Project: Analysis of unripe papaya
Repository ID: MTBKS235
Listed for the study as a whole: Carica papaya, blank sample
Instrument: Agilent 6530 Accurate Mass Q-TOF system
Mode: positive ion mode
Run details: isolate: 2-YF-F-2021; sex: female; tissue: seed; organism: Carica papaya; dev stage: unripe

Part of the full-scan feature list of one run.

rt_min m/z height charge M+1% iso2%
0.74 214.914 1.2e3 - - -
0.74 128.951 1.4e3 - - -
0.79 255.936 1.8e3 - - -
0.79 103.955 1.3e3 - - -
0.79 112.956 1.2e3 - - -
0.80 182.977 2.6e3 - - -
0.81 198.939 1.3e3 - - -
0.81 140.953 2.1e3 - - -
0.81 154.966 1.3e3 - - -
0.91 142.960 1.4e3 - - -
0.91 129.021 1.5e3 - - -
0.91 255.937 1.7e3 - - -
0.93 214.911 1.3e3 - - -
0.96 214.911 1.3e3 - - -
0.97 139.962 1.2e3 - - -
0.98 153.032 1.2e3 - - -
0.98 223.987 2.1e3 - - -
1.05 182.972 1.6e3 - - -
1.09 140.949 1.3e3 - - -
1.13 182.976 1.9e3 - - -
1.18 153.947 1.4e3 - - -
1.24 182.974 1.7e3 - - -
1.25 128.951 1.6e3 - - -
1.29 129.021 1.2e3 - - -
1.31 151.948 1.7e3 - - -
1.34 175.973 1.6e3 - - -
1.35 130.964 2.1e3 - - -
1.35 182.977 1.8e3 - - -
1.40 96.961 1.7e3 - - -
1.40 129.020 1.2e3 - - -
1.43 152.034 1.5e3 - - -
1.43 255.937 1.3e3 - - -
1.44 169.050 1.2e3 - - -
1.50 182.978 1.7e3 - - -
1.50 140.952 2.1e3 - - -
1.54 147.167 1.3e3 - - -
1.55 158.002 2.3e3 - - -
1.55 129.137 1.2e3 - - -
1.56 157.999 2.0e3 - - -
1.59 284.928 2.4e3 - - -
